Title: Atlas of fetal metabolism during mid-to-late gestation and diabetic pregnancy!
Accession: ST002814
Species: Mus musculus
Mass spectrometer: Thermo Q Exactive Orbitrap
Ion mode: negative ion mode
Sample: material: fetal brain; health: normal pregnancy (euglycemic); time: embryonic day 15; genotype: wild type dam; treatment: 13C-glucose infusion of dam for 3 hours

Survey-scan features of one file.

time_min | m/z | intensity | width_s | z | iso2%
20.01 | 270.8923 | 5.6e4 | 45 | - | -
20.01 | 282.9022 | 2.2e4 | 42 | - | -
20.01 | 352.8400 | 1.6e4 | 59 | - | -
20.01 | 174.9168 | 1.5e4 | 45 | - | -
20.01 | 306.0021 | 1.3e4 | 42 | - | -
20.07 | 244.9049 | 1.1e5 | 45 | - | -
20.07 | 238.8881 | 5.4e4 | 49 | - | -
20.07 | 330.8588 | 2.9e4 | 49 | - | -
20.07 | 370.8515 | 2.8e4 | 60 | - | -
20.07 | 392.8334 | 2.2e4 | 31 | - | -
20.07 | 78.9575 | 1.8e4 | 252 | - | -
20.07 | 327.9840 | 1.5e4 | 42 | - | -
20.07 | 432.8144 | 1.5e4 | 28 | - | -
20.13 | 310.8766 | 4.6e4 | 60 | - | -
20.13 | 288.8944 | 2.7e4 | 174 | - | -
20.13 | 344.8506 | 2.2e4 | 63 | - | -
20.25 | 182.9350 | 8.9e4 | 59 | - | -
20.25 | 350.8690 | 1.8e4 | 56 | - | -
20.30 | 123.9450 | 3.6e4 | 35 | - | -
20.30 | 304.8596 | 1.5e4 | 49 | - | -
20.36 | 184.9890 | 2.8e4 | 14 | - | -
20.42 | 140.9767 | 8.6e4 | 187 | - | -
20.42 | 336.8669 | 3.2e4 | 190 | - | -
20.42 | 118.9500 | 1.6e4 | 167 | - | -
20.42 | 182.9809 | 1.5e4 | 52 | - | -
20.48 | 182.9872 | 7.3e4 | 67 | - | -
20.48 | 184.9307 | 2.8e4 | 59 | - | -
20.54 | 376.8594 | 3.6e4 | 173 | - | -
20.66 | 182.9560 | 7.6e4 | 46 | - | -
20.66 | 200.9562 | 5.3e4 | 163 | - | -
20.66 | 158.9426 | 2.1e4 | 170 | - | -
20.71 | 182.9551 | 6.8e4 | 112 | - | -
20.71 | 178.9743 | 2.6e4 | 170 | - | -
20.71 | 266.9285 | 2.1e4 | 163 | - | -
20.77 | 328.8775 | 2.1e4 | 173 | - | -
20.83 | 134.9841 | 5.8e4 | 174 | - | -
20.89 | 160.9634 | 2.2e4 | 167 | - | -
20.95 | 316.8915 | 1.5e4 | 177 | - | -
21.01 | 255.9178 | 1.9e4 | 170 | - | -
21.01 | 224.9145 | 1.5e4 | 176 | - | -
21.01 | 300.9034 | 1.4e4 | 163 | - | -
21.06 | 315.8844 | 1.7e4 | 180 | - | -
21.12 | 122.9661 | 2.2e5 | 187 | - | -
21.12 | 194.9512 | 1.2e5 | 164 | - | -
21.12 | 176.9407 | 2.4e4 | 160 | - | -
21.12 | 320.8901 | 1.4e4 | 146 | - | -
21.18 | 120.9708 | 1.9e5 | 479 | - | -
21.18 | 328.9240 | 1.9e5 | 186 | - | -
21.18 | 254.9183 | 1.7e5 | 173 | - | -
21.18 | 182.9303 | 4.6e4 | 56 | - | -
21.18 | 332.8953 | 4.5e4 | 176 | 1 | -
21.18 | 252.9431 | 2.4e4 | 166 | - | -
21.24 | 234.9439 | 3.4e4 | 164 | - | -
21.24 | 173.9688 | 1.5e4 | 177 | - | -
21.24 | 354.9029 | 1.3e4 | 172 | - | -
21.30 | 314.8850 | 9.3e4 | 183 | - | -
21.30 | 182.9380 | 6.1e4 | 38 | - | -
21.30 | 276.9006 | 2.0e4 | 160 | - | -
21.30 | 185.0285 | 1.7e4 | 28 | - | -
21.30 | 296.8816 | 1.5e4 | 208 | - | -
21.30 | 96.9586 | 1.3e4 | 239 | - | -
21.36 | 294.9107 | 4.3e4 | 160 | - | -
21.36 | 194.9632 | 1.9e4 | 149 | - | -
21.36 | 133.0169 | 1.6e4 | 180 | - | -
21.41 | 94.9694 | 1.8e4 | 45 | - | -
21.47 | 182.8982 | 8.2e4 | 56 | - | -
21.47 | 183.0263 | 4.7e4 | 17 | - | -
21.47 | 251.9464 | 2.7e4 | 180 | - | -
21.53 | 182.9900 | 9.0e4 | 45 | - | -
21.53 | 354.8775 | 6.8e4 | 173 | - | -
21.53 | 330.9208 | 1.8e4 | 179 | - | -
21.53 | 300.9158 | 1.3e4 | 156 | - | -
21.58 | 232.9486 | 2.2e4 | 153 | - | -
21.64 | 192.9745 | 1.5e4 | 150 | - | -
21.82 | 182.9874 | 7.4e4 | 38 | - | -
21.82 | 154.9583 | 5.8e4 | 187 | - | -
21.82 | 154.9708 | 3.7e4 | 157 | - | -
21.93 | 243.9797 | 3.7e4 | 369 | - | -
21.93 | 328.8869 | 1.6e4 | 150 | - | -
21.93 | 388.8524 | 1.5e4 | 180 | - | -
21.99 | 312.9093 | 1.6e4 | 139 | - | -
21.99 | 288.0695 | 1.4e4 | 167 | - | -
22.05 | 123.9450 | 2.4e4 | 21 | - | -
22.05 | 182.9981 | 1.7e4 | 35 | - | -
22.05 | 142.9617 | 1.6e4 | 163 | - | -
22.11 | 254.9300 | 1.9e4 | 160 | - | -
22.16 | 168.9598 | 3.3e4 | 160 | - | -
22.16 | 329.9234 | 3.0e4 | 183 | - | -
22.16 | 372.8753 | 1.9e4 | 163 | - | -
22.16 | 234.9317 | 1.7e4 | 183 | - | -
22.22 | 182.9379 | 7.1e4 | 31 | - | -
22.22 | 152.9821 | 2.2e4 | 160 | - | -
22.22 | 292.9155 | 1.7e4 | 149 | - | -
22.22 | 110.0345 | 1.6e4 | 134 | - | -
22.28 | 176.9346 | 5.0e4 | 173 | - | -
22.28 | 276.9252 | 1.8e4 | 149 | - | -
22.28 | 132.9828 | 1.7e4 | 146 | - | -
22.28 | 198.9483 | 1.7e4 | 167 | - | -
22.33 | 136.0501 | 3.6e4 | 96 | - | -
22.33 | 125.0341 | 2.8e4 | 152 | - | -
22.33 | 122.0345 | 2.7e4 | 65 | - | -
22.33 | 134.0345 | 2.3e4 | 89 | - | -
22.33 | 148.0502 | 2.1e4 | 111 | - | -
22.33 | 113.0341 | 2.0e4 | 110 | - | -
22.33 | 127.0498 | 2.0e4 | 190 | - | -
22.33 | 107.0236 | 1.8e4 | 97 | - | -
22.33 | 132.0552 | 1.8e4 | 113 | - | -
22.33 | 166.0604 | 1.6e4 | 187 | - | -
22.33 | 163.0611 | 1.6e4 | 117 | - | -
22.33 | 91.0291 | 1.5e4 | 90 | - | -
22.33 | 95.0236 | 1.5e4 | 180 | - | -
22.39 | 83.0236 | 3.7e4 | 107 | - | -
22.39 | 121.0392 | 2.2e4 | 287 | - | -
22.39 | 97.0393 | 1.6e4 | 141 | - | -
22.45 | 290.0160 | 1.3e4 | 156 | - | -
22.50 | 114.9501 | 4.3e4 | 191 | - | -
22.50 | 212.9493 | 1.8e4 | 153 | - | -
22.50 | 256.8899 | 1.6e4 | 146 | - | -
22.56 | 74.9923 | 7.0e4 | 205 | - | -
22.56 | 134.9596 | 5.0e4 | 183 | - | -
22.56 | 188.9533 | 1.7e4 | 146 | - | -
22.62 | 90.9699 | 2.1e5 | 212 | - | -
22.62 | 156.9417 | 1.8e5 | 163 | - | -
22.62 | 140.9641 | 1.2e5 | 163 | 1 | -
22.62 | 222.9140 | 1.1e5 | 156 | - | -
22.62 | 180.9569 | 8.7e4 | 160 | 1 | -
22.62 | 148.9604 | 2.5e4 | 136 | - | -
22.62 | 306.8964 | 2.0e4 | 163 | - | -
22.62 | 214.9327 | 1.8e4 | 146 | - | -
22.62 | 190.9176 | 1.5e4 | 142 | - | -
22.68 | 184.9665 | 1.2e5 | 200 | - | -
22.68 | 106.0396 | 8.6e4 | 120 | - | -
22.68 | 109.0392 | 7.2e4 | 103 | - | -
22.68 | 246.9290 | 6.5e4 | 163 | - | -
22.68 | 206.9487 | 6.5e4 | 183 | - | -
22.68 | 268.0704 | 3.0e4 | 149 | - | -
22.68 | 262.9070 | 2.9e4 | 138 | - | -
22.68 | 158.9746 | 2.3e4 | 163 | - | -
22.68 | 312.9010 | 2.0e4 | 166 | - | -
22.68 | 305.9934 | 1.9e4 | 131 | - | -
22.68 | 82.0283 | 1.4e4 | 117 | - | -
22.68 | 150.9367 | 1.3e4 | 145 | - | -
22.68 | 288.8859 | 1.3e4 | 156 | - | -
22.73 | 188.9381 | 1.8e5 | 183 | - | -
22.73 | 228.9310 | 1.2e5 | 176 | - | -
22.73 | 166.9560 | 7.2e4 | 187 | - | -
22.73 | 312.0103 | 5.0e4 | 40 | - | -
22.73 | 162.9590 | 4.5e4 | 166 | - | -
22.73 | 294.9026 | 3.5e4 | 169 | - | -
22.73 | 184.8950 | 2.6e4 | 40 | - | -
22.73 | 334.8944 | 2.1e4 | 166 | - | -
22.73 | 377.9816 | 2.0e4 | 37 | - | -
22.73 | 316.0438 | 1.5e4 | 85 | - | -
22.79 | 182.9872 | 8.3e4 | 37 | - | -
22.79 | 290.0284 | 4.9e4 | 165 | - | -
22.79 | 94.9686 | 2.8e4 | 85 | - | -
22.79 | 272.0180 | 2.6e4 | 176 | - | -
22.79 | 520.8077 | 1.4e4 | 37 | - | -
22.84 | 173.9562 | 1.2e5 | 26 | 1 | -
22.84 | 174.9534 | 7.5e4 | 26 | - | -
22.84 | 339.1987 | 5.7e4 | 23 | 1 | -
22.84 | 195.9047 | 4.8e4 | 27 | - | -
22.84 | 272.8825 | 4.5e4 | 26 | - | -
22.84 | 414.8439 | 4.0e4 | 30 | 1 | -
22.84 | 184.9887 | 3.3e4 | 86 | - | -
22.84 | 117.9272 | 2.8e4 | 30 | - | -
22.84 | 155.9455 | 1.8e4 | 26 | - | -
22.84 | 264.1597 | 1.8e4 | 30 | - | -
22.84 | 192.9101 | 1.6e4 | 30 | - | -
22.84 | 234.9205 | 1.4e4 | 23 | - | -
22.90 | 325.1832 | 2.2e5 | 23 | 1 | 4
22.90 | 406.9010 | 1.7e5 | 30 | 1 | 12
22.90 | 154.9459 | 1.7e5 | 26 | - | -
22.90 | 182.9910 | 1.0e5 | 37 | - | -
22.90 | 297.1520 | 9.5e4 | 20 | 1 | -
22.90 | 235.1204 | 5.1e4 | 20 | - | -
22.90 | 392.8622 | 4.9e4 | 30 | 1 | -
22.90 | 134.9716 | 4.6e4 | 43 | - | -
22.90 | 292.1911 | 3.3e4 | 23 | - | -
22.90 | 318.9034 | 3.1e4 | 20 | - | -
22.90 | 310.9012 | 3.1e4 | 27 | - | -
22.90 | 94.9551 | 2.5e4 | 20 | - | -
22.90 | 233.9232 | 2.2e4 | 26 | - | -
22.90 | 316.9064 | 2.1e4 | 20 | - | -
22.90 | 221.1536 | 1.8e4 | 20 | - | -
22.90 | 430.8702 | 1.8e4 | 13 | - | -
22.90 | 299.2582 | 1.8e4 | 20 | - | -
22.90 | 148.9510 | 1.7e4 | 20 | - | -
22.90 | 156.9537 | 1.7e4 | 26 | - | -
22.90 | 236.1646 | 1.7e4 | 20 | - | -
22.90 | 428.8716 | 1.4e4 | 16 | - | -
22.95 | 232.9237 | 1.5e5 | 26 | - | -
22.95 | 490.8723 | 1.2e5 | 20 | - | -
22.95 | 492.8697 | 9.8e4 | 20 | - | -
22.95 | 189.1304 | 6.3e4 | 20 | - | -
22.95 | 488.8755 | 5.7e4 | 20 | - | -
22.95 | 226.1801 | 4.4e4 | 26 | - | -
22.95 | 494.8666 | 4.2e4 | 20 | - | -
22.95 | 208.9335 | 4.0e4 | 27 | - | -
22.95 | 485.1322 | 3.6e4 | 20 | - | -
